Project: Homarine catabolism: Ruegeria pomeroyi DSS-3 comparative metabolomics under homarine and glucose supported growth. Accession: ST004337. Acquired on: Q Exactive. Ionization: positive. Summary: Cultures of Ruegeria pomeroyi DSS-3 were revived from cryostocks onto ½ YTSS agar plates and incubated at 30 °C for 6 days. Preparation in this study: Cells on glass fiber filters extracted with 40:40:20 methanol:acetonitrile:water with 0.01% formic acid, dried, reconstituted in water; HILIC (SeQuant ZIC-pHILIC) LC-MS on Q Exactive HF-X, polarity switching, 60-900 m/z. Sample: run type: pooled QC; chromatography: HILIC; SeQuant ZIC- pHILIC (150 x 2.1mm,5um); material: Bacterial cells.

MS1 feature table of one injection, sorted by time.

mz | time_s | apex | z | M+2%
137.1303 | 487 | 1.9e4 | - | -
133.0636 | 488 | 2.2e4 | - | -
163.0330 | 488 | 2.1e4 | - | -
277.0955 | 488 | 1.9e4 | - | -
208.1162 | 489 | 6.9e4 | - | -
138.1366 | 489 | 5.1e4 | - | -
93.1379 | 489 | 5.1e4 | - | -
188.0320 | 490 | 2.0e4 | - | -
337.9832 | 493 | 5.0e4 | - | -
335.9853 | 493 | 4.4e4 | - | -
157.1701 | 493 | 3.3e4 | - | -
342.2025 | 493 | 1.7e4 | - | -
142.0802 | 494 | 3.2e4 | - | -
165.9241 | 495 | 4.0e4 | - | -
316.2848 | 495 | 1.8e4 | - | -
85.0767 | 496 | 1.4e5 | - | -
140.8714 | 496 | 4.1e4 | - | -
148.0395 | 496 | 1.8e4 | - | -
126.0528 | 497 | 2.1e4 | - | -
60.0582 | 498 | 1.3e5 | - | -
158.0813 | 498 | 4.0e4 | - | -
179.1261 | 498 | 2.1e4 | - | -
249.1964 | 498 | 1.8e4 | - | -
515.7449 | 498 | 1.7e4 | - | -
320.8008 | 498 | 1.6e4 | - | -
317.8434 | 499 | 2.3e4 | - | -
175.1079 | 500 | 9.6e4 | - | -
513.7473 | 500 | 3.5e4 | - | -
610.6996 | 500 | 3.2e4 | - | -
605.7438 | 500 | 3.2e4 | - | -
322.7988 | 500 | 1.7e4 | - | -
114.9869 | 501 | 3.6e4 | - | -
508.7916 | 501 | 2.5e4 | - | -
612.6975 | 501 | 2.5e4 | - | -
603.7457 | 501 | 2.1e4 | - | -
506.7934 | 502 | 2.6e4 | - | -
607.7420 | 502 | 2.5e4 | - | -
310.8900 | 502 | 2.1e4 | - | -
217.1073 | 502 | 1.8e4 | - | -
111.0395 | 502 | 1.6e4 | - | -
511.7492 | 503 | 2.5e4 | - | -
371.3269 | 503 | 1.6e4 | - | -
246.9928 | 503 | 1.6e4 | - | -
116.9849 | 504 | 3.9e4 | - | -
315.8455 | 504 | 2.7e4 | - | -
312.8879 | 504 | 2.5e4 | - | -
608.7012 | 504 | 2.0e4 | - | -
615.6543 | 504 | 1.6e4 | - | -
140.0345 | 505 | 1.8e4 | - | -
516.7046 | 505 | 1.8e4 | - | -
138.0914 | 506 | 6.9e4 | - | -
117.1139 | 506 | 5.7e4 | - | -
128.1436 | 506 | 2.3e4 | - | -
225.9826 | 507 | 5.8e4 | - | -
105.0429 | 507 | 5.4e4 | - | -
283.9067 | 507 | 2.5e4 | - | -
355.3684 | 507 | 2.2e4 | - | -
156.1385 | 507 | 2.0e4 | - | -
110.0717 | 508 | 1.3e5 | - | -
140.0819 | 508 | 1.1e5 | - | -
124.0871 | 508 | 6.8e4 | - | -
137.0824 | 508 | 6.4e4 | - | -
136.0871 | 508 | 5.4e4 | - | -
117.0663 | 508 | 4.4e4 | - | -
154.0977 | 508 | 4.3e4 | - | -
141.0660 | 508 | 3.1e4 | - | -
152.0820 | 508 | 3.0e4 | - | -
159.0766 | 508 | 2.9e4 | - | -
141.0771 | 508 | 2.9e4 | - | -
169.1086 | 508 | 2.8e4 | - | -
131.0818 | 508 | 2.6e4 | - | -
241.9602 | 508 | 2.3e4 | - | -
139.0867 | 508 | 2.2e4 | - | -
142.0612 | 508 | 2.2e4 | - | -
150.1027 | 508 | 2.2e4 | - | -
108.0561 | 508 | 1.8e4 | - | -
285.9045 | 509 | 2.0e4 | - | -
227.9806 | 510 | 6.2e4 | - | -
228.8035 | 510 | 1.6e4 | - | -
243.9582 | 511 | 2.1e4 | - | -
167.9220 | 512 | 4.4e4 | - | -
142.8694 | 512 | 4.3e4 | - | -
106.0530 | 512 | 3.7e4 | - | -
244.0931 | 514 | 9.9e4 | 1 | -
195.1211 | 514 | 7.7e4 | - | -
288.8621 | 515 | 2.2e4 | - | -
316.2847 | 515 | 1.7e4 | - | -
60.0674 | 516 | 3.4e4 | - | -
206.1025 | 516 | 1.9e4 | - | -
152.1071 | 516 | 1.6e4 | - | -
439.8913 | 517 | 2.4e4 | - | -
367.0942 | 517 | 2.1e4 | - | -
266.0750 | 517 | 1.7e4 | - | -
167.1069 | 517 | 1.6e4 | - | -
80.0502 | 518 | 6.3e4 | - | -
141.0006 | 518 | 4.1e4 | - | -
340.3485 | 518 | 1.7e4 | - | -
121.0763 | 519 | 1.9e4 | - | -
97.0845 | 519 | 1.6e4 | - | -
136.9710 | 520 | 5.2e4 | - | -
105.0451 | 520 | 5.1e4 | - | -
242.2229 | 520 | 4.8e4 | - | -
224.1282 | 520 | 1.9e4 | - | -
360.3239 | 520 | 1.6e4 | - | -
89.1080 | 520 | 1.6e4 | - | -
127.0729 | 520 | 9.1e4 | - | -
182.0238 | 520 | 2.0e4 | - | -
391.9608 | 520 | 1.9e4 | - | -
330.2640 | 520 | 1.6e4 | - | -
251.2233 | 522 | 2.1e4 | - | -
147.0806 | 522 | 1.8e4 | - | -
120.0811 | 522 | 1.7e4 | - | -
420.3321 | 522 | 1.6e4 | - | -
97.9919 | 522 | 1.1e5 | - | -
243.2069 | 522 | 2.1e4 | - | -
140.0374 | 522 | 1.9e4 | - | -
199.1807 | 522 | 1.9e4 | - | -
266.1002 | 522 | 1.8e4 | - | -
332.0867 | 522 | 1.8e4 | - | -
182.0481 | 522 | 1.7e4 | - | -
168.1233 | 522 | 1.7e4 | - | -
125.0381 | 523 | 9.4e4 | - | -
174.0389 | 523 | 7.8e4 | - | -
154.0511 | 523 | 7.6e4 | - | -
176.0329 | 523 | 3.8e4 | - | -
165.0708 | 523 | 3.6e4 | - | -
208.1334 | 523 | 2.5e4 | - | -
63.0642 | 523 | 2.3e4 | - | -
259.0767 | 523 | 1.7e4 | - | -
138.0277 | 524 | 8.6e4 | - | -
113.0327 | 524 | 3.1e4 | - | -
105.0679 | 524 | 1.9e4 | - | -
67.0299 | 524 | 1.7e4 | - | -
213.1071 | 525 | 8.6e4 | - | -
309.1010 | 525 | 3.8e4 | - | -
133.0637 | 525 | 2.6e4 | - | -
347.0570 | 525 | 1.8e4 | - | -
343.1543 | 525 | 1.7e4 | - | -
156.0516 | 526 | 1.1e5 | - | -
199.0182 | 526 | 7.4e4 | - | -
216.1071 | 526 | 5.8e4 | - | -
156.0382 | 526 | 4.3e4 | - | -
157.0974 | 526 | 3.4e4 | - | -
130.0614 | 526 | 1.9e4 | - | -
192.0620 | 526 | 1.8e4 | - | -
172.1099 | 526 | 1.7e4 | - | -
176.0392 | 527 | 8.2e4 | - | -
178.0332 | 527 | 4.6e4 | - | -
190.0128 | 527 | 1.8e4 | - | -
213.1235 | 527 | 1.6e4 | - | -
64.0166 | 528 | 1.3e5 | - | -
278.9033 | 528 | 4.5e4 | - | -
60.0674 | 528 | 3.2e4 | - | -
196.0808 | 528 | 3.0e4 | - | -
192.0132 | 528 | 2.3e4 | - | -
219.0662 | 528 | 2.3e4 | - | -
126.0529 | 528 | 1.7e4 | - | -
92.0712 | 528 | 1.6e4 | - | -
62.9825 | 529 | 9.4e4 | - | -
151.0354 | 529 | 3.9e4 | - | -
157.0586 | 529 | 2.5e4 | - | -
356.8805 | 529 | 2.4e4 | - | -
228.2324 | 529 | 2.1e4 | - | -
256.2273 | 529 | 2.0e4 | - | -
165.0674 | 530 | 1.1e5 | - | -
180.0446 | 530 | 1.0e5 | - | -
200.1121 | 530 | 7.4e4 | - | -
235.0806 | 530 | 4.2e4 | - | -
218.9366 | 530 | 3.6e4 | - | -
236.0730 | 530 | 3.5e4 | - | -
278.9951 | 530 | 3.4e4 | - | -
212.0330 | 530 | 2.3e4 | - | -
250.1781 | 530 | 2.2e4 | - | -
274.0572 | 530 | 2.2e4 | - | -
300.8852 | 530 | 1.9e4 | - | -
65.0268 | 530 | 1.9e4 | - | -
140.0214 | 530 | 1.6e4 | - | -
90.0920 | 531 | 7.6e4 | - | -
283.1265 | 531 | 5.8e4 | - | -
300.9770 | 531 | 4.2e4 | - | -
162.0089 | 531 | 4.2e4 | - | -
299.9430 | 531 | 3.3e4 | - | -
186.9442 | 531 | 2.8e4 | - | -
137.9840 | 531 | 2.6e4 | - | -
182.0776 | 531 | 2.3e4 | - | -
305.1085 | 531 | 2.2e4 | - | -
87.0640 | 531 | 2.2e4 | - | -
151.0868 | 531 | 2.2e4 | - | -
164.0070 | 531 | 2.0e4 | - | -
256.0592 | 531 | 1.9e4 | - | -
275.1755 | 531 | 1.9e4 | - | -
360.3238 | 531 | 1.6e4 | - | -
98.0972 | 531 | 1.6e4 | - | -
138.0915 | 532 | 7.8e4 | 1 | -
445.1654 | 532 | 2.4e4 | - | -
198.9499 | 532 | 2.0e4 | - | -
100.0875 | 532 | 2.0e4 | - | -
216.0667 | 532 | 1.9e4 | - | -
193.0951 | 532 | 1.8e4 | - | -
213.0940 | 532 | 1.7e4 | - | -
